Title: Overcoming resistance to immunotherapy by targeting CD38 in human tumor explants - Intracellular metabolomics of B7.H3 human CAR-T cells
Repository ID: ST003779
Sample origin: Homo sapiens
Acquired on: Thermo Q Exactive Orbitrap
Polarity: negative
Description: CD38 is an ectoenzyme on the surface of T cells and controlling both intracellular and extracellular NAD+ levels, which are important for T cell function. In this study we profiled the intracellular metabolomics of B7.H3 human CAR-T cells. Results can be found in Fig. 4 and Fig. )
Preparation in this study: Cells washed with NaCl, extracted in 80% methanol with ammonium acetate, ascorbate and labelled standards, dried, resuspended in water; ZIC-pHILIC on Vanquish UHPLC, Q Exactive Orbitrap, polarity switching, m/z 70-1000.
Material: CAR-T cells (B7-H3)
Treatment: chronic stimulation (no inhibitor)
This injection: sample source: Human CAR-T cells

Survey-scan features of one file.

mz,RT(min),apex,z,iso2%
337.004,7.85,1.6e5,-,-
229.035,7.87,5.6e5,-,-
571.075,7.87,4.2e5,-,-
127.040,7.87,2.4e5,-,-
194.905,7.87,2.3e5,-,-
651.053,7.87,1.6e5,-,-
572.078,7.89,3.4e5,-,-
232.924,7.91,7.2e5,-,-
262.056,7.91,3.4e5,-,-
157.014,7.91,3.0e5,-,-
441.978,7.91,1.9e5,-,-
292.891,7.91,1.8e5,-,-
471.104,7.91,1.7e5,-,-
364.001,7.93,7.9e5,-,-
257.030,7.93,7.7e5,-,-
322.077,7.93,4.7e5,-,-
213.051,7.93,3.4e5,-,-
87.020,7.93,2.6e5,-,-
290.051,7.93,2.3e5,-,-
197.009,7.93,2.1e5,-,-
245.042,7.93,2.0e5,-,-
125.900,7.93,1.8e5,-,-
317.051,7.95,9.2e5,1,-
371.986,7.95,6.6e5,1,-
377.072,7.95,4.6e5,-,-
234.061,7.95,4.2e5,-,-
616.087,7.95,3.9e5,1,-
370.990,7.95,2.3e5,-,-
427.035,7.95,2.1e5,-,-
293.013,7.95,2.1e5,-,-
411.068,7.95,1.6e5,-,-
200.104,7.97,1.1e6,1,-
144.030,7.97,4.5e5,-,-
305.000,7.97,3.0e5,-,-
170.985,7.97,2.1e5,-,-
228.098,7.97,2.0e5,-,-
405.067,7.97,1.7e5,-,-
168.030,7.97,1.6e5,-,-
405.031,7.99,3.2e5,-,-
404.064,7.99,3.0e5,-,-
463.131,7.99,2.0e5,-,-
253.093,7.99,1.6e5,-,-
126.999,8.00,4.1e5,-,-
294.070,8.00,2.7e5,-,-
485.112,8.00,2.6e5,-,-
378.085,8.00,1.5e5,-,-
399.089,8.02,1.9e5,-,-
283.029,8.02,1.9e5,-,-
419.034,8.02,1.7e5,-,-
204.051,8.02,1.5e5,-,-
123.056,8.04,1.3e6,-,-
151.996,8.04,1.1e6,-,-
361.005,8.04,5.1e5,1,-
336.898,8.04,2.5e5,-,-
191.989,8.04,1.9e5,-,-
167.970,8.04,1.8e5,-,-
363.020,8.06,9.3e5,1,-
363.085,8.06,1.4e5,-,-
403.555,8.06,1.4e5,-,-
88.004,8.08,8.4e5,-,-
164.056,8.08,4.9e5,-,-
487.002,8.08,4.8e5,-,-
171.041,8.08,3.9e5,-,-
408.028,8.08,3.2e5,-,-
127.007,8.08,3.0e5,-,-
171.001,8.08,2.8e5,-,-
242.961,8.08,1.9e5,-,-
317.014,8.08,1.5e5,-,-
389.073,8.10,5.2e5,-,-
126.998,8.10,4.9e5,-,-
127.999,8.10,3.5e5,-,-
417.010,8.10,2.8e5,-,-
273.061,8.10,2.3e5,-,-
364.068,8.10,2.3e5,-,-
275.998,8.10,2.1e5,-,-
326.982,8.10,1.9e5,-,-
154.070,8.10,1.5e5,-,-
257.924,8.10,1.4e5,-,-
416.014,8.12,1.5e5,-,-
172.001,8.12,1.5e5,-,-
331.047,8.14,1.2e6,1,-
243.050,8.14,8.5e5,1,-
319.067,8.14,4.7e5,-,-
243.061,8.14,3.0e5,-,-
379.068,8.14,2.0e5,-,-
200.056,8.14,1.4e5,-,-
320.062,8.16,6.5e5,-,-
386.034,8.16,2.9e5,-,-
250.986,8.16,2.1e5,-,-
204.014,8.16,1.7e5,-,-
350.077,8.16,1.6e5,-,-
336.074,8.18,1.1e6,1,-
313.020,8.18,7.4e5,1,-
440.963,8.18,6.5e5,-,-
351.073,8.18,5.9e5,1,-
361.057,8.18,4.9e5,-,-
375.056,8.18,3.5e5,-,-
335.077,8.18,2.7e5,-,-
283.104,8.18,1.9e5,-,-
431.046,8.18,1.7e5,-,-
419.094,8.18,1.7e5,-,-
354.960,8.18,1.7e5,-,-
318.063,8.18,1.5e5,-,-
422.952,8.20,4.2e5,-,-
380.064,8.20,3.4e5,-,-
458.041,8.20,2.5e5,-,-
407.083,8.20,2.0e5,-,-
439.966,8.20,1.5e5,-,-
369.046,8.20,1.4e5,-,-
175.013,8.22,2.2e5,-,-
290.087,8.22,2.2e5,-,-
336.989,8.22,2.0e5,-,-
164.038,8.22,1.8e5,-,-
600.074,8.22,1.4e5,-,-
116.983,8.24,6.3e5,-,-
319.078,8.24,5.9e5,1,-
343.979,8.24,5.0e5,-,-
376.049,8.24,4.7e5,1,59
361.990,8.24,4.0e5,-,-
518.940,8.24,2.5e5,-,-
321.027,8.24,2.1e5,-,-
204.998,8.24,1.9e5,-,-
164.980,8.24,1.5e5,-,-
173.082,8.24,1.5e5,-,-
370.868,8.24,1.4e5,-,-
355.051,8.26,1.0e6,1,-
96.977,8.26,7.3e5,-,-
170.052,8.26,5.6e5,-,-
477.068,8.26,5.5e5,-,-
351.037,8.26,4.3e5,-,-
433.079,8.26,2.6e5,-,-
116.959,8.26,2.2e5,-,-
374.053,8.26,2.1e5,-,-
466.100,8.26,1.7e5,-,-
441.963,8.26,1.6e5,-,-
309.045,8.26,1.5e5,-,-
344.030,8.28,6.4e5,-,-
381.048,8.28,5.7e5,-,-
362.041,8.28,5.5e5,-,-
372.073,8.28,4.6e5,-,-
359.023,8.28,4.4e5,-,-
380.051,8.28,1.8e5,-,-
353.035,8.28,1.8e5,-,-
431.061,8.28,1.7e5,-,-
476.072,8.28,1.6e5,-,-
305.024,8.28,1.6e5,-,-
365.083,8.29,1.2e6,1,-
95.980,8.29,1.1e6,-,-
128.983,8.29,9.5e5,-,-
294.082,8.29,7.3e5,1,-
353.089,8.29,4.5e5,-,-
387.066,8.29,2.1e5,-,-
272.021,8.29,1.9e5,-,-
154.998,8.31,9.9e5,-,-
332.042,8.31,5.3e5,-,-
245.077,8.31,4.5e5,-,-
91.022,8.31,4.0e5,-,-
333.027,8.31,2.8e5,-,-
413.019,8.31,2.7e5,-,-
431.030,8.31,2.7e5,-,-
185.006,8.31,2.5e5,-,-
219.050,8.31,2.0e5,-,-
319.047,8.31,1.9e5,-,-
304.035,8.31,1.7e5,-,-
187.041,8.31,1.6e5,-,-
345.074,8.33,3.4e5,-,-
127.020,8.33,2.3e5,-,-
83.762,8.33,1.8e5,-,-
275.021,8.33,1.7e5,-,-
127.975,8.33,1.6e5,-,-
347.042,8.33,1.6e5,-,-
181.071,8.35,8.5e5,-,-
293.068,8.35,7.7e5,-,-
247.062,8.35,4.2e5,-,-
261.072,8.35,1.8e5,-,-
446.989,8.37,1.9e5,-,-
369.013,8.39,1.1e6,-,-
187.022,8.39,5.4e5,-,-
93.034,8.39,3.7e5,-,-
537.066,8.39,3.6e5,-,-
346.991,8.39,3.3e5,-,-
96.985,8.39,2.2e5,-,-
157.011,8.41,7.9e5,-,-
135.022,8.41,7.0e5,-,-
135.038,8.41,4.2e5,-,-
101.004,8.41,3.7e5,-,-
135.013,8.41,3.7e5,-,-
535.051,8.41,3.4e5,-,-
329.029,8.41,2.5e5,-,-
117.019,8.43,1.1e6,-,-
343.033,8.43,7.2e5,-,-
371.028,8.43,5.7e5,-,-
268.017,8.43,4.9e5,-,-
365.012,8.43,4.7e5,-,-
418.995,8.43,4.6e5,-,-
507.057,8.43,3.7e5,-,-
353.070,8.43,2.7e5,-,-
80.965,8.43,2.4e5,-,-
390.999,8.43,2.4e5,-,-
451.070,8.43,2.3e5,-,-
100.988,8.43,2.3e5,-,-
325.094,8.43,2.0e5,-,-
293.049,8.45,1.0e6,-,-
165.049,8.45,7.0e5,-,-
194.996,8.45,4.4e5,-,-
76.763,8.45,2.4e5,-,-
103.007,8.45,2.3e5,-,-
271.066,8.47,1.0e6,-,-
192.988,8.47,9.5e5,-,-
161.026,8.47,7.7e5,-,-
163.034,8.47,5.7e5,-,-
136.863,8.47,5.2e5,-,-
304.047,8.47,4.6e5,-,-
194.985,8.47,4.0e5,-,-
352.057,8.47,2.8e5,-,-
331.077,8.47,2.1e5,-,-
134.865,8.49,1.3e6,-,-
199.804,8.49,1.2e6,-,-
238.007,8.49,1.1e6,-,-
212.056,8.49,1.0e6,-,-
220.983,8.49,7.1e5,-,-
334.991,8.49,5.6e5,-,-
164.836,8.49,3.9e5,-,-
249.041,8.49,2.7e5,-,-
222.999,8.49,2.6e5,-,-
254.078,8.51,8.6e5,-,-
203.036,8.51,6.1e5,-,-
326.063,8.51,4.6e5,-,-
135.072,8.51,3.8e5,-,-
163.079,8.51,2.2e5,-,-
357.030,8.51,2.0e5,-,-
277.037,8.53,9.4e5,-,-
383.026,8.53,7.2e5,-,-
363.073,8.53,6.9e5,-,-
215.067,8.53,5.6e5,-,-
247.026,8.53,5.3e5,-,-
298.020,8.53,3.5e5,-,-
385.093,8.53,3.2e5,-,-
233.047,8.53,2.7e5,-,-
355.051,8.54,1.1e6,-,-
414.084,8.54,9.2e5,-,-
353.053,8.54,8.8e5,-,-
189.021,8.54,6.8e5,-,-
411.021,8.54,6.6e5,-,-
290.056,8.54,5.0e5,-,-
477.068,8.54,3.8e5,-,-
189.003,8.54,3.6e5,-,-
449.073,8.54,3.1e5,-,-
345.027,8.56,1.1e6,-,-
305.032,8.56,1.1e6,-,-
343.051,8.56,9.4e5,-,-
391.068,8.56,7.4e5,-,-
246.056,8.56,7.3e5,-,-
288.040,8.56,6.1e5,-,-
213.051,8.56,4.8e5,-,-
410.024,8.56,3.8e5,-,-
248.054,8.56,3.7e5,-,-
266.001,8.58,1.1e6,-,-
316.980,8.58,1.1e6,-,-
316.035,8.58,7.5e5,-,-
112.987,8.58,5.6e5,-,-
138.019,8.58,5.1e5,-,-
319.047,8.58,4.8e5,-,-
322.046,8.58,4.8e5,-,-
263.040,8.58,4.5e5,-,-
257.030,8.58,3.9e5,-,-
311.061,8.58,3.8e5,-,-
83.025,8.58,3.6e5,-,-
144.967,8.60,1.3e6,-,-
361.057,8.60,1.2e6,-,-
333.026,8.60,7.4e5,-,-
323.079,8.60,5.9e5,-,-
290.068,8.60,5.8e5,-,-
248.077,8.60,4.8e5,-,-
262.056,8.60,4.6e5,-,-
183.041,8.60,4.6e5,-,-
364.068,8.60,3.7e5,-,-
348.057,8.60,3.7e5,-,-
185.056,8.60,2.8e5,-,-
91.739,8.60,2.5e5,-,-
156.030,8.62,7.9e5,-,-
112.988,8.62,7.6e5,-,-
350.041,8.62,6.7e5,-,-
83.014,8.62,5.6e5,-,-
158.993,8.62,5.1e5,-,-
72.993,8.62,4.9e5,-,-
292.066,8.62,4.0e5,-,-
248.987,8.62,3.6e5,-,-
371.046,8.62,3.5e5,-,-
73.029,8.62,2.8e5,-,-
198.982,8.64,1.1e6,-,-
279.071,8.64,9.7e5,-,-
333.062,8.64,9.5e5,-,-
247.010,8.64,8.3e5,-,-
336.056,8.64,7.5e5,-,-
318.063,8.64,6.5e5,-,-
230.067,8.64,6.4e5,-,-
270.797,8.64,6.1e5,-,-
228.098,8.64,6.0e5,-,-
190.054,8.64,5.2e5,-,-
201.965,8.64,4.8e5,-,-
126.019,8.64,4.7e5,-,-
356.039,8.64,4.6e5,-,-
304.968,8.64,4.4e5,-,-
344.042,8.64,4.1e5,-,-
343.979,8.64,3.8e5,-,-
179.056,8.64,3.2e5,-,-
249.061,8.64,3.1e5,-,-
302.051,8.64,3.0e5,-,-
264.982,8.66,6.2e5,-,-
317.062,8.66,5.9e5,-,-
172.025,8.66,5.5e5,-,-
216.031,8.66,5.3e5,-,-
112.999,8.66,5.1e5,-,-
146.866,8.66,4.4e5,-,-
381.078,8.66,4.4e5,-,-
216.051,8.66,4.2e5,-,-
116.035,8.66,4.2e5,-,-
266.803,8.66,3.5e5,-,-
326.965,8.68,1.1e6,-,-
96.922,8.68,9.6e5,-,-
362.041,8.68,9.5e5,-,-
268.800,8.68,9.1e5,-,-
379.032,8.68,9.0e5,-,-
178.975,8.68,7.9e5,-,-
290.087,8.68,5.5e5,-,-
150.886,8.68,5.3e5,-,-
283.958,8.68,5.2e5,-,-
152.883,8.68,4.2e5,-,-
100.040,8.70,8.2e5,-,-
247.994,8.70,7.9e5,-,-
214.012,8.70,7.1e5,-,-
293.012,8.70,7.1e5,-,-
371.986,8.70,5.9e5,-,-
225.028,8.70,4.7e5,-,-
282.993,8.70,3.9e5,-,-
131.035,8.70,3.6e5,-,-
103.999,8.70,3.4e5,-,-
169.062,8.70,3.4e5,-,-
284.774,8.70,3.1e5,-,-
145.034,8.72,5.3e5,-,-
389.052,8.72,5.2e5,-,-
130.957,8.74,4.4e5,-,-
211.072,8.74,4.3e5,-,-
310.969,8.74,3.7e5,-,-
304.067,8.74,3.4e5,-,-
372.970,8.76,1.2e6,-,-
383.046,8.76,1.2e6,-,-
84.009,8.76,1.1e6,-,-
72.943,8.76,1.0e6,-,-
273.072,8.76,1.0e6,-,-
70.946,8.76,6.1e5,-,-
361.007,8.76,6.1e5,-,-
390.035,8.76,6.0e5,-,-
108.902,8.76,6.0e5,-,-
130.889,8.76,5.4e5,-,-
254.938,8.76,4.8e5,-,-
183.006,8.76,4.7e5,-,-
336.898,8.76,4.3e5,-,-
364.888,8.76,4.2e5,-,-
200.104,8.76,3.6e5,-,-
268.901,8.76,3.2e5,-,-
259.920,8.76,3.2e5,-,-
233.923,8.76,3.1e5,-,-
253.941,8.76,3.1e5,-,-
257.924,8.76,2.7e5,-,-
287.911,8.76,2.7e5,-,-
319.006,8.77,1.3e6,-,-
251.003,8.77,1.2e6,-,-
201.046,8.77,1.2e6,-,-
209.934,8.77,1.1e6,-,-
258.920,8.77,1.1e6,-,-
283.029,8.77,1.0e6,-,-
197.957,8.77,9.7e5,-,-
288.908,8.77,8.6e5,-,-
159.845,8.77,7.7e5,-,-
161.842,8.77,7.5e5,-,-
234.930,8.77,5.8e5,-,-
164.839,8.77,5.4e5,-,-
88.988,8.77,5.1e5,-,-
250.007,8.77,4.8e5,-,-
164.056,8.77,4.5e5,-,-
199.953,8.77,4.2e5,-,-
318.009,8.77,4.0e5,-,-
211.931,8.77,3.9e5,-,-
301.067,8.77,3.5e5,-,-
293.996,8.77,3.5e5,-,-
110.899,8.77,2.9e5,-,-
275.053,8.77,2.8e5,-,-
494.954,8.77,2.6e5,-,-
258.061,8.77,2.2e5,-,-
242.961,8.77,2.0e5,-,-
153.030,8.77,1.8e5,-,-
263.986,8.77,1.8e5,-,-
390.981,8.79,1.1e6,-,-
275.088,8.79,1.1e6,-,-
201.040,8.79,9.0e5,-,-
267.045,8.79,8.7e5,-,-
276.931,8.79,7.2e5,-,-
234.061,8.79,6.8e5,-,-
